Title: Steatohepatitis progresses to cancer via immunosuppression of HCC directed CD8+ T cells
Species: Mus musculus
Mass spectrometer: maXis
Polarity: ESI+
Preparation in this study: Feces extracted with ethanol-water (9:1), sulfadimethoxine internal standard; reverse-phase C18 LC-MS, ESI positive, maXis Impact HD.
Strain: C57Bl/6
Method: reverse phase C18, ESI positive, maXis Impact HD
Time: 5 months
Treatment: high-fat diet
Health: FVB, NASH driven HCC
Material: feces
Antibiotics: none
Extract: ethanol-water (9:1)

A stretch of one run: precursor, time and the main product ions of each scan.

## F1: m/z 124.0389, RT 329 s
mz[123.0561]=11
mz[123.0951]=17
mz[124.0376]=100
mz[124.0842]=13

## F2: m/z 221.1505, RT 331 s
mz[76.0232]=5
mz[107.0875]=9
mz[123.1118]=7
mz[133.1008]=7
mz[149.0250]=5
mz[149.1406]=10
mz[157.0939]=5
mz[159.9653]=6
mz[161.1297]=5
mz[191.0228]=4
mz[192.1401]=13
mz[194.0513]=7
mz[200.0206]=10
mz[205.1557]=7
mz[206.0834]=6
mz[221.1491]=100

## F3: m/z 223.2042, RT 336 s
mz[79.0535]=7
mz[83.0868]=6
mz[91.0522]=6
mz[93.0699]=7
mz[95.0877]=7
mz[97.0995]=6
mz[108.0846]=8
mz[111.1171]=7
mz[121.1008]=8
mz[122.1083]=7
mz[147.1171]=8
mz[150.0269]=5
mz[156.9850]=8
mz[159.9662]=7
mz[163.1411]=7
mz[166.1205]=8
mz[177.1650]=7
mz[178.0887]=5
mz[190.0745]=9
mz[192.0447]=9
mz[206.0426]=7
mz[209.0071]=5
mz[223.2036]=100

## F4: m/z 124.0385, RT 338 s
mz[80.0525]=9
mz[124.0390]=100

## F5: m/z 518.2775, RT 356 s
mz[137.0552]=5
mz[195.1382]=6
mz[215.1729]=5
mz[277.1919]=6
mz[297.2352]=7
mz[395.2226]=20
mz[411.2219]=8
mz[413.2343]=61
mz[414.2386]=5
mz[415.2476]=5
mz[431.2424]=58
mz[432.2477]=24
mz[449.2562]=44
mz[450.2650]=20
mz[467.2657]=31
mz[468.2680]=12
mz[471.2587]=5
mz[476.3022]=5
mz[477.2602]=10
mz[485.2810]=6
mz[495.2621]=100
mz[495.3627]=6
mz[496.2642]=11
mz[497.2644]=8
mz[498.2652]=5
mz[513.2751]=12
mz[515.2930]=10
mz[515.3333]=8

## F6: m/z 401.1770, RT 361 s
mz[95.0863]=11
mz[135.1171]=10
mz[185.0989]=7
mz[185.1334]=6
mz[187.1033]=6
mz[191.1399]=9
mz[245.2168]=5
mz[246.2038]=5
mz[255.2051]=5
mz[261.1967]=6
mz[277.2225]=8
mz[279.2268]=7
mz[280.2349]=11
mz[283.0363]=6
mz[309.1861]=9
mz[315.1877]=6
mz[317.1817]=6
mz[335.2171]=5
mz[345.1867]=5
mz[363.2531]=7
mz[366.7185]=5
mz[383.3237]=10
mz[384.3192]=9
mz[397.2236]=6
mz[398.1681]=5
mz[399.2240]=15
mz[399.3246]=15
mz[401.1763]=100

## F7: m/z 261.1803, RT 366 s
mz[89.0595]=8
mz[102.0467]=7
mz[157.1490]=7
mz[185.1042]=4
mz[189.1350]=7
mz[191.1076]=6
mz[199.1731]=5
mz[205.0336]=5
mz[208.1189]=5
mz[216.0936]=4
mz[218.9256]=6
mz[232.0984]=3
mz[233.1080]=7
mz[240.1911]=5
mz[243.1349]=4
mz[244.0881]=3
mz[244.1696]=6
mz[247.9889]=6
mz[251.1286]=7
mz[252.1380]=7
mz[261.1805]=100

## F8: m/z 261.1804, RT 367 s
mz[81.0714]=7
mz[109.1041]=7
mz[111.1155]=6
mz[119.0845]=6
mz[147.0420]=7
mz[149.0083]=8
mz[155.0368]=7
mz[160.1136]=6
mz[163.1270]=7
mz[197.0666]=5
mz[217.0957]=8
mz[217.9780]=8
mz[218.1298]=10
mz[223.0715]=7
mz[230.1785]=6
mz[241.1286]=3
mz[242.0026]=9
mz[245.1703]=6
mz[251.1676]=8
mz[253.1450]=8
mz[261.1809]=100

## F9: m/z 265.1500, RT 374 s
mz[95.0838]=52
mz[107.0875]=56
mz[142.1114]=47
mz[146.1026]=31
mz[149.1332]=32
mz[152.9977]=31
mz[176.1625]=28
mz[178.1262]=33
mz[183.1175]=29
mz[188.9974]=37
mz[192.0838]=56
mz[194.0711]=37
mz[196.0980]=34
mz[198.0830]=34
mz[199.0625]=31
mz[201.0439]=29
mz[203.0756]=34
mz[219.1031]=37
mz[224.1244]=100
mz[232.1080]=33
mz[233.1306]=32
mz[242.0646]=32
mz[243.0880]=30
mz[243.9123]=32
mz[244.1235]=69
mz[245.1383]=60
mz[254.1471]=61
mz[263.1393]=30

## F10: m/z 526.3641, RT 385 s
mz[95.0844]=5
mz[109.1037]=5
mz[111.1147]=6
mz[119.0875]=4
mz[121.0987]=6
mz[133.1040]=8
mz[137.1277]=4
mz[142.0258]=100
mz[143.0313]=4
mz[144.0253]=4
mz[147.1208]=4
mz[151.1112]=5
mz[161.1330]=6
mz[175.1461]=5
mz[201.1637]=5
mz[265.1912]=4
mz[277.2513]=4
mz[279.2298]=5
mz[280.2348]=8
mz[283.2430]=5
mz[297.2531]=4
mz[367.3352]=16
mz[385.3441]=12
mz[438.2173]=4
mz[487.3463]=4
mz[507.2952]=4
mz[523.2784]=6
mz[523.3255]=4

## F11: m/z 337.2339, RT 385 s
mz[107.0527]=5
mz[135.1144]=6
mz[143.0847]=5
mz[146.0586]=6
mz[147.1210]=9
mz[159.1465]=6
mz[177.1278]=6
mz[179.1073]=7
mz[183.1100]=5
mz[189.1580]=6
mz[195.0148]=5
mz[209.1293]=6
mz[209.1865]=6
mz[217.1424]=6
mz[229.1855]=6
mz[231.0495]=6
mz[255.2033]=10
mz[300.2316]=5
mz[302.1444]=5
mz[317.2075]=14
mz[319.2214]=12
mz[319.2781]=7
mz[319.6886]=6
mz[320.8839]=6
mz[321.2419]=7
mz[335.1562]=6
mz[335.2152]=6
mz[337.2318]=100

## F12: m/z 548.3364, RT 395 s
mz[116.0169]=16
mz[144.0086]=8
mz[159.8327]=6
mz[162.0210]=42
mz[170.0257]=5
mz[170.0895]=5
mz[179.0507]=6
mz[180.1018]=8
mz[194.0134]=6
mz[230.1156]=5
mz[259.1776]=8
mz[260.1779]=6
mz[268.2200]=5
mz[279.2375]=6
mz[299.2375]=24
mz[303.1652]=13
mz[364.2187]=6
mz[402.2642]=9
mz[419.2491]=6
mz[419.2901]=34
mz[473.2908]=9
mz[529.3432]=7
mz[530.3060]=6
mz[531.3240]=5
mz[545.3301]=10
mz[546.2881]=9
mz[546.3612]=8
mz[548.3333]=100

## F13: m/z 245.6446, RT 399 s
mz[119.0712]=19
mz[123.1187]=24
mz[135.0144]=11
mz[137.0560]=17
mz[143.0520]=13
mz[150.1341]=12
mz[151.9758]=14
mz[152.1817]=10
mz[155.9800]=12
mz[171.0292]=10
mz[171.1173]=12
mz[174.0953]=13
mz[176.1490]=9
mz[183.0646]=14
mz[184.0945]=53
mz[187.1423]=9
mz[195.0328]=13
mz[198.1050]=13
mz[207.1137]=20
mz[215.1090]=11
mz[225.1294]=22
mz[229.0853]=18
mz[229.1529]=14
mz[234.1378]=100
mz[235.0975]=13
mz[236.1316]=19
mz[238.2344]=15
mz[243.1447]=12

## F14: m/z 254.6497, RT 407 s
mz[81.0692]=14
mz[107.0852]=19
mz[109.0937]=8
mz[135.1203]=9
mz[139.1661]=9
mz[148.0667]=11
mz[163.0688]=16
mz[169.0895]=11
mz[170.0778]=31
mz[171.0831]=13
mz[177.0764]=8
mz[183.0662]=9
mz[184.0928]=22
mz[189.0422]=11
mz[191.1023]=14
mz[195.1329]=8
mz[201.0494]=8
mz[206.1681]=9
mz[207.1175]=21
mz[217.0703]=16
mz[218.0762]=10
mz[225.1300]=100
mz[227.8781]=8
mz[233.1268]=13
mz[233.7484]=13
mz[234.1398]=80
mz[237.1404]=13
mz[243.1393]=18

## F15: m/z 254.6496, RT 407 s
mz[81.0694]=12
mz[107.0841]=8
mz[121.0970]=9
mz[125.0488]=8
mz[135.1155]=10
mz[137.0560]=9
mz[147.1145]=7
mz[151.0697]=11
mz[152.0602]=7
mz[161.0958]=8
mz[164.0815]=12
mz[166.0765]=8
mz[169.0866]=7
mz[178.0950]=9
mz[185.0980]=14
mz[189.1592]=9
mz[197.0975]=13
mz[215.8157]=9
mz[216.1233]=19
mz[224.9361]=8
mz[225.1327]=100
mz[228.0330]=8
mz[232.1060]=8
mz[233.1287]=20
mz[234.1357]=92
mz[242.1339]=9
mz[243.1408]=41
mz[251.0972]=7

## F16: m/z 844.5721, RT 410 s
mz[197.1872]=2
mz[216.0589]=2
mz[280.2612]=5
mz[285.2426]=4
mz[311.2562]=36
mz[312.2637]=6
mz[357.2758]=5
mz[358.2792]=3
mz[397.3082]=7
mz[413.3049]=3
mz[415.3194]=7
mz[416.3208]=3
mz[434.2637]=10
mz[449.3242]=2
mz[452.2757]=100
mz[453.2779]=21
mz[454.2820]=3

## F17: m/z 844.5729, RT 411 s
mz[231.1701]=2
mz[280.2602]=3
mz[285.2450]=3
mz[289.2354]=7
mz[311.2557]=32
mz[312.2618]=5
mz[357.2781]=12
mz[358.2825]=4
mz[391.2282]=2
mz[397.3065]=7
mz[398.3158]=5
mz[415.3217]=10
mz[416.3259]=3
mz[433.2987]=2
mz[433.3365]=3
mz[434.2688]=5
mz[440.2777]=5
mz[449.2874]=4
mz[450.2922]=3
mz[452.1826]=3
mz[452.2769]=100
mz[453.2790]=23
mz[454.2789]=3
mz[454.3519]=4

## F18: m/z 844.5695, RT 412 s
mz[118.0712]=3
mz[285.2408]=4
mz[289.2356]=5
mz[299.2515]=7
mz[307.2664]=5
mz[311.2585]=28
mz[312.2608]=9
mz[357.2769]=15
mz[358.2771]=4
mz[397.3099]=13
mz[415.3199]=17
mz[416.3207]=5
mz[419.2081]=3
mz[433.3026]=4
mz[434.2657]=8
mz[435.2657]=4
mz[435.2950]=4
mz[440.2705]=7
mz[441.2896]=3
mz[449.2879]=10
mz[450.2349]=4
mz[451.2795]=3
mz[451.3209]=5
mz[452.2743]=100
mz[453.2792]=22
mz[454.2775]=4
mz[457.2624]=4
mz[808.0121]=3

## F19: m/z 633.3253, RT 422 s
mz[98.9832]=11
mz[110.0301]=9
mz[124.0400]=9
mz[149.1366]=8
mz[157.0680]=10
mz[173.0166]=25
mz[183.0590]=11
mz[207.0030]=28
mz[227.0663]=8
mz[243.0236]=19
mz[244.0335]=8
mz[281.0047]=9
mz[281.0411]=33
mz[282.0965]=9
mz[286.1447]=8
mz[299.2509]=19
mz[305.2066]=12
mz[309.0964]=8
mz[317.0642]=100
mz[318.0636]=25
mz[326.2049]=11
mz[337.0799]=15
mz[379.1882]=10
mz[512.7643]=8
mz[619.4011]=11
mz[630.3727]=9
mz[631.3172]=8
mz[631.4271]=13

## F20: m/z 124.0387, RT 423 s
mz[97.0745]=4
mz[124.0387]=100

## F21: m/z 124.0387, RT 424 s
mz[123.0533]=18
mz[123.1141]=7
mz[124.0139]=6
mz[124.0389]=100
mz[124.0867]=41

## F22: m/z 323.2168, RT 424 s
mz[85.1014]=6
mz[86.0981]=4
mz[89.0454]=6
mz[128.0847]=4
mz[135.0768]=5
mz[137.0981]=5
mz[139.0724]=5
mz[149.1279]=4
mz[152.1343]=5
mz[184.1120]=5
mz[203.0211]=4
mz[215.1243]=4
mz[221.1546]=4
mz[240.1063]=4
mz[247.2325]=4
mz[278.9583]=4
mz[285.1826]=4
mz[289.1880]=4
mz[291.2323]=6
mz[303.1158]=5
mz[305.2532]=5
mz[305.2964]=4
mz[307.1689]=5
mz[315.1713]=6
mz[321.2050]=5
mz[321.2440]=4
mz[321.2900]=5
mz[323.2162]=100

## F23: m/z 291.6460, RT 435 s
mz[104.1048]=17
mz[112.0938]=41
mz[112.9912]=37
mz[118.9190]=26
mz[122.9119]=31
mz[133.1010]=28
mz[136.9368]=31
mz[137.0226]=24
mz[141.9615]=27
mz[149.1371]=25
mz[162.9450]=23
mz[175.1523]=19
mz[184.0713]=100
mz[187.0533]=18
mz[197.0681]=25
mz[198.9650]=18
mz[214.9464]=29
mz[237.0264]=25
mz[237.1548]=38
mz[240.0929]=29
mz[245.1573]=30
mz[248.1206]=33
mz[251.0920]=29
mz[275.1921]=17
mz[283.2637]=19
mz[283.7027]=39
mz[284.0503]=30
mz[288.0843]=26

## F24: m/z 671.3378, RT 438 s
mz[98.9844]=9
mz[109.0284]=9
mz[127.0388]=8
mz[155.0083]=6
mz[173.0160]=8
mz[183.0044]=5
mz[207.0018]=20
mz[225.0162]=7
mz[243.0324]=13
mz[245.0364]=4
mz[281.0400]=13
mz[282.0413]=6
mz[317.0622]=100
mz[318.0615]=23
mz[331.2760]=3
mz[395.6983]=3
mz[407.0408]=3
mz[449.3487]=3
mz[508.2139]=4
mz[573.4385]=3
mz[589.4500]=4
mz[632.4080]=4
mz[653.3394]=14
mz[655.3533]=5
mz[657.4193]=3
mz[668.3865]=5
mz[669.2870]=6
mz[669.4530]=5

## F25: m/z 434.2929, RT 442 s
mz[111.1198]=10
mz[121.0970]=19
mz[122.0500]=10
mz[134.0256]=40
mz[137.0556]=11
mz[151.0767]=10
mz[163.1519]=12
mz[173.0642]=13
mz[177.1949]=11
mz[184.0724]=15
mz[185.0999]=12
mz[205.1432]=13
mz[210.0813]=18
mz[231.1757]=11
mz[266.1588]=11
mz[298.2201]=13
mz[299.2522]=21
mz[305.2386]=11
mz[376.2488]=11
mz[398.2767]=14
mz[399.2857]=12
mz[412.2731]=12
mz[414.3144]=18
mz[418.3356]=17
mz[432.2753]=18
mz[432.3325]=16
mz[432.3552]=16
mz[434.2945]=100

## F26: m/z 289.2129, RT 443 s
mz[95.0845]=6
mz[104.1099]=8
mz[106.0466]=6
mz[144.0432]=6
mz[161.0100]=5
mz[164.0849]=7
mz[182.0930]=8
mz[183.0259]=7
mz[184.0695]=8
mz[207.2045]=6
mz[228.9800]=6
mz[235.1145]=10
mz[239.2291]=5
mz[242.0857]=5
mz[243.0887]=5
mz[249.0011]=5
mz[253.1376]=6
mz[256.1754]=6
mz[260.1391]=6
mz[261.1387]=8
mz[265.1372]=9
mz[272.8468]=8
mz[276.1147]=5
mz[278.1492]=5
mz[283.7011]=5
mz[286.1945]=8
mz[287.1906]=5
mz[289.2102]=100

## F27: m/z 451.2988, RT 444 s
mz[81.0708]=6
mz[93.0699]=2
mz[95.0869]=3
mz[133.1024]=2
mz[155.0104]=3
mz[162.0216]=6
mz[179.0470]=15
mz[198.0536]=2
mz[216.0585]=2
mz[239.2340]=4
mz[282.2778]=12
mz[313.2718]=100
mz[314.2758]=11
mz[393.2336]=5
mz[436.2812]=14
mz[437.2847]=3
mz[451.2996]=7

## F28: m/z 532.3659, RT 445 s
mz[81.0685]=3
mz[95.0891]=1
mz[123.1176]=2
mz[127.0790]=2
mz[137.0576]=2
mz[137.1275]=2
mz[175.1446]=2
mz[184.0684]=2
mz[191.1391]=2
mz[201.0666]=19
mz[213.1217]=2
mz[219.1289]=2
mz[226.1283]=3
mz[243.0874]=2
mz[260.0725]=2
mz[260.1104]=7
mz[261.1178]=2
mz[263.1531]=1
mz[291.2265]=2
mz[293.1933]=2
mz[436.2705]=2
mz[465.3339]=2
mz[513.2213]=2
mz[529.2968]=4
mz[529.3570]=5
mz[530.3111]=6
mz[530.3649]=4
mz[532.3654]=100

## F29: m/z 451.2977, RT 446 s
mz[155.0088]=4
mz[179.0468]=6
mz[216.0616]=3
mz[282.2774]=12
mz[283.2803]=2
mz[313.2715]=100
mz[314.2772]=12
mz[393.2365]=6
mz[436.2810]=21
mz[437.2875]=2
mz[451.3009]=2

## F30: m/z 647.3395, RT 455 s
mz[98.9844]=6
mz[109.0277]=5
mz[116.9934]=3
mz[127.0398]=10
mz[145.0514]=4
mz[155.0080]=2
mz[171.0036]=4
mz[173.0199]=20
mz[183.0056]=5
mz[207.0042]=28
mz[225.0164]=9
mz[243.0222]=10
mz[245.0432]=4
mz[281.0399]=21
mz[299.0507]=4
mz[313.2701]=4
mz[314.2779]=2
mz[317.0622]=100
mz[318.0627]=9
mz[319.0348]=3
mz[629.3210]=8
mz[630.3301]=2
mz[645.4269]=5

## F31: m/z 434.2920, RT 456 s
mz[102.0574]=7
mz[134.0264]=11
mz[137.0939]=5
mz[145.0617]=8
mz[161.1318]=6
mz[164.0717]=6
mz[174.0536]=5
mz[179.0369]=15
mz[199.1437]=4
mz[210.0755]=13
mz[266.2873]=6
mz[274.3107]=4
mz[299.1893]=4
mz[299.2577]=80
mz[300.2592]=7
mz[307.2582]=8
mz[327.2703]=15
mz[335.2952]=4
mz[359.4173]=4
mz[388.2950]=5
mz[397.3056]=19
mz[414.3193]=5
mz[415.2878]=5
mz[415.3197]=7
mz[416.3278]=6
mz[418.3000]=4
mz[432.2698]=9
mz[434.2921]=100

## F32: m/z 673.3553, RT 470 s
mz[98.9836]=5
mz[109.0305]=3
mz[127.0396]=3
mz[145.0477]=2
mz[155.0097]=3
mz[171.0040]=2
mz[173.0196]=7
mz[183.0032]=5
mz[207.0034]=19
mz[225.0123]=3
mz[243.0247]=9
mz[281.0415]=14
mz[310.3094]=2
mz[317.0616]=100
mz[318.0639]=5
mz[319.0663]=3
mz[339.2893]=3
mz[655.3390]=6

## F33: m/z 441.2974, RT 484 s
mz[92.9830]=1
mz[120.0797]=1
mz[121.1007]=2
mz[122.1052]=1
mz[127.0556]=1
mz[143.0400]=1
mz[147.1077]=1
mz[149.0943]=2
mz[175.1197]=1
mz[199.1622]=2
mz[252.0975]=1
mz[267.2873]=1
mz[272.2514]=1
mz[307.3113]=2
mz[311.1456]=1
mz[351.2944]=1
mz[403.3285]=2
mz[404.3259]=1
mz[407.3310]=1
mz[412.3063]=1
mz[417.4593]=2
mz[423.7653]=1
mz[425.2878]=1
mz[438.3613]=1
mz[439.3015]=2
mz[439.3437]=1
mz[439.4090]=1
mz[441.2963]=100

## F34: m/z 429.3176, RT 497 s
mz[85.0292]=5
mz[96.0943]=1
mz[110.1123]=1
mz[115.0367]=4
mz[123.1158]=1
mz[143.1092]=1
mz[149.0960]=8
mz[159.0773]=1
mz[164.0579]=1
mz[169.0641]=1
mz[175.1032]=1
mz[263.1477]=1
mz[270.1297]=1
mz[309.2742]=1
mz[324.3215]=5
mz[325.3326]=3
mz[337.2787]=1
mz[359.2191]=1
mz[367.2811]=2
mz[379.6786]=1
mz[410.3073]=2
mz[411.2713]=1
mz[415.3406]=1
mz[426.3579]=12
mz[426.4015]=1
mz[427.2515]=2
mz[427.3598]=27
mz[429.3174]=100

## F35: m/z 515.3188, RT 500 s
mz[119.0831]=3
mz[155.0128]=7
mz[159.1149]=2
mz[161.1338]=2
mz[173.0235]=2
mz[176.9893]=5
mz[195.0001]=5
mz[221.1505]=3
mz[223.1499]=3
mz[229.0450]=2
mz[314.2862]=2
mz[339.2961]=7
mz[340.2890]=11
mz[341.2981]=4
mz[342.3053]=3
mz[357.2970]=3
mz[425.2457]=4
mz[458.3559]=3
mz[495.3130]=5
mz[496.3324]=3
mz[499.3206]=2
mz[506.3720]=3
mz[508.3305]=3
mz[512.3074]=2
mz[512.4385]=3
mz[513.3124]=8
mz[513.4260]=3
mz[515.3197]=100

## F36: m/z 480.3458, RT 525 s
mz[109.0992]=11
mz[121.1016]=10
mz[135.0847]=9
mz[149.0942]=12
mz[152.0878]=8
mz[155.0063]=11
mz[163.0754]=10
mz[165.0901]=100
mz[166.0932]=14
mz[173.0218]=9
mz[173.1350]=11
mz[175.1094]=8
mz[191.0967]=8
mz[205.1199]=17
mz[206.1201]=14
mz[263.1288]=10
mz[311.3035]=9
mz[341.3003]=17
mz[443.3550]=67
mz[444.3526]=21
mz[447.3431]=11
mz[460.3568]=8
mz[461.3359]=10
mz[462.3647]=11
mz[477.3180]=16
mz[477.3634]=8
mz[478.3600]=8
mz[480.3459]=57

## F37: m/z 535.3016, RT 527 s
mz[81.0716]=2
mz[95.0847]=2
mz[159.1063]=2
mz[170.0948]=2
mz[173.0242]=2
mz[176.9913]=14
mz[195.0013]=25
mz[217.2029]=2
mz[233.1194]=2
mz[313.2690]=4
mz[337.2467]=2
mz[340.3187]=3
mz[341.3048]=15
mz[342.3083]=10
mz[366.3206]=3
mz[381.2953]=2
mz[381.3258]=3
mz[393.3378]=5
mz[443.2514]=4
mz[516.3395]=2
mz[517.2997]=2
mz[517.3842]=2
mz[519.4017]=2
mz[532.3070]=3
mz[532.3786]=5
mz[532.7996]=2
mz[533.3774]=6
mz[535.3011]=100

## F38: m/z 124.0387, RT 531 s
mz[84.9612]=3
mz[124.0392]=100

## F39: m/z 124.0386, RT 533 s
mz[112.0397]=6
mz[124.0389]=100

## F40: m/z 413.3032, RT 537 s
mz[127.9919]=32
mz[129.0478]=41
mz[130.8953]=25
mz[135.0421]=25
mz[135.1175]=41
mz[141.0660]=26
mz[149.1278]=23
mz[156.1029]=27
mz[157.0992]=26
mz[169.0941]=40
mz[193.1029]=22
mz[195.0254]=23
mz[217.1241]=22
mz[277.2103]=44
mz[277.2912]=23
mz[279.1633]=23
mz[299.1893]=22
mz[320.7522]=39
mz[337.2096]=27
mz[341.2812]=23
mz[355.2252]=23
mz[361.3106]=27
mz[367.2944]=30
mz[369.7839]=34
mz[377.2915]=25
mz[384.3490]=26
mz[395.3027]=33
mz[411.2832]=100

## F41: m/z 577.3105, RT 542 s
mz[137.1294]=4
mz[145.0823]=7
mz[227.1786]=4
mz[265.0424]=8
mz[266.0414]=4
mz[277.2143]=5
mz[278.2155]=5
mz[307.1881]=4
mz[313.2788]=9
mz[340.2794]=5
mz[403.3577]=5
mz[433.2285]=9
mz[434.2325]=7
mz[440.2672]=4
mz[484.1554]=4
mz[499.9098]=4
mz[521.2565]=4
mz[557.3875]=7
mz[557.4686]=5
mz[558.4579]=5
mz[561.4679]=5
mz[574.3193]=9
mz[574.3751]=11
mz[574.4608]=9
mz[575.3101]=9
mz[575.4045]=100
mz[575.5011]=5
mz[577.3130]=61

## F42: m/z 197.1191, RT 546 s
mz[81.0716]=30
mz[85.0648]=7
mz[95.0875]=18
mz[97.0626]=10
mz[99.0825]=17
mz[105.0671]=9
mz[115.0527]=8
mz[123.1114]=11
mz[131.0011]=32
mz[137.0151]=14
mz[140.1169]=9
mz[147.1209]=11
mz[148.9718]=11
mz[149.0106]=61
mz[152.9988]=13
mz[167.0212]=100
mz[168.0238]=8
mz[174.1115]=9
mz[181.1553]=8
mz[182.1344]=15
mz[185.0354]=5
mz[192.1202]=10
mz[197.1193]=43

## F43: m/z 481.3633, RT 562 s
mz[83.0834]=3
mz[106.0643]=2
mz[109.1023]=3
mz[118.0340]=3
mz[145.0998]=3
mz[152.0167]=2
mz[217.1927]=3
mz[223.0614]=4
mz[224.1618]=3
mz[245.1519]=2
mz[251.0833]=2
mz[258.1608]=8
mz[277.2217]=2
mz[297.0848]=4
mz[316.1958]=2
mz[326.3454]=2
mz[339.2845]=3
mz[342.7654]=2
mz[351.2094]=3
mz[355.3689]=2
mz[422.3054]=3
mz[461.3929]=2
mz[463.2867]=2
mz[463.3547]=2
mz[478.3486]=3
mz[479.2315]=4
mz[479.3481]=7
mz[481.3640]=100

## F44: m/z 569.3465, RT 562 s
mz[85.0666]=4
mz[130.0534]=3
mz[131.0668]=3
mz[132.0774]=3
mz[145.0905]=3
mz[159.1014]=100
mz[160.1021]=7
mz[163.1534]=3
mz[190.1282]=4
mz[289.2156]=3
mz[313.2715]=77
mz[314.2728]=10
mz[350.2739]=3
mz[397.3340]=3
mz[408.2824]=4
mz[428.7768]=3
mz[533.2770]=3
mz[533.3259]=15
mz[534.3236]=6
mz[552.4029]=3
mz[555.3487]=3
mz[555.4454]=4
mz[566.3834]=5
mz[566.4203]=3
mz[567.3147]=6
mz[567.3862]=4
mz[567.4341]=4
mz[567.5055]=3

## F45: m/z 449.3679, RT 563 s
mz[118.0252]=5
mz[119.0827]=5
mz[121.0247]=5
mz[135.1168]=7
mz[135.9891]=5
mz[149.0962]=10
mz[151.0765]=5
mz[153.0517]=7
mz[161.1357]=6
mz[173.1305]=5
mz[183.0414]=17
mz[193.1949]=5
mz[211.1666]=5
mz[231.1397]=5
mz[240.1372]=5
mz[265.2481]=5
mz[291.2295]=5
mz[313.2043]=6
mz[313.2557]=5
mz[320.2571]=5
mz[351.2064]=5
mz[387.2481]=5
mz[401.3383]=8
mz[447.2769]=8
mz[447.3157]=10
mz[447.3454]=14
mz[447.7740]=5
mz[449.3690]=100

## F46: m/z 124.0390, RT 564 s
mz[84.9595]=7
mz[90.9459]=5
mz[100.9603]=10
mz[107.0585]=6
mz[124.0403]=100

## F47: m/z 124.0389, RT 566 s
mz[100.0334]=5
mz[124.0396]=100

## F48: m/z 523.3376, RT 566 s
mz[89.0632]=8
mz[95.0857]=11
mz[98.9828]=49
mz[119.0843]=17
mz[121.1003]=16
mz[128.9980]=8
mz[140.0705]=10
mz[142.0268]=9
mz[147.1023]=8
mz[155.0097]=100
mz[171.0055]=13
mz[173.0238]=39
mz[175.1482]=8
mz[184.0689]=9
mz[229.0132]=12
mz[229.0462]=71
mz[230.0471]=15
mz[247.0531]=16
mz[254.2045]=10
mz[269.2054]=11
mz[333.3151]=14
mz[355.3078]=8
mz[503.3679]=9
mz[503.4056]=16
mz[520.3093]=31
mz[520.4023]=12
mz[521.3199]=45
mz[523.3376]=95

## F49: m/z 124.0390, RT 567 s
mz[123.0549]=22
mz[123.0991]=19
mz[124.0023]=5
mz[124.0384]=100
mz[124.0855]=86

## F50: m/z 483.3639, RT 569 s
mz[115.0362]=5
mz[153.0040]=1
mz[167.1070]=1
mz[169.0332]=1
mz[183.0420]=1
mz[194.1168]=1
mz[259.1664]=1
mz[262.1732]=1
mz[291.2262]=1
mz[300.1982]=1
mz[313.2500]=1
mz[323.2285]=1
mz[328.1754]=1
mz[329.2496]=1
mz[363.2713]=1
mz[391.3176]=1
mz[397.6825]=1
mz[447.3398]=1
mz[450.3382]=1
mz[458.5551]=1
mz[465.3617]=1
mz[467.2726]=1
mz[467.3157]=1
mz[479.4252]=1
mz[480.3159]=1
mz[481.2874]=2
mz[481.3629]=25
mz[483.3641]=100

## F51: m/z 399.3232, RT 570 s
mz[81.0715]=9
mz[85.0654]=8
mz[94.0679]=7
mz[97.0650]=8
mz[107.0854]=7
mz[109.0731]=9
mz[121.1042]=8
mz[129.0744]=10
mz[131.0827]=14
mz[133.0727]=9
mz[138.0729]=7
mz[147.1144]=7
mz[161.1315]=9
mz[175.1102]=14
mz[193.1157]=9
mz[201.1533]=8
mz[202.0938]=8
mz[219.0750]=9
mz[245.1424]=11
mz[263.1982]=8
mz[287.2682]=9
mz[313.2561]=10
mz[352.3226]=12
mz[379.3053]=11
mz[397.2715]=9
mz[397.3038]=19
mz[397.3772]=14
mz[399.3193]=100
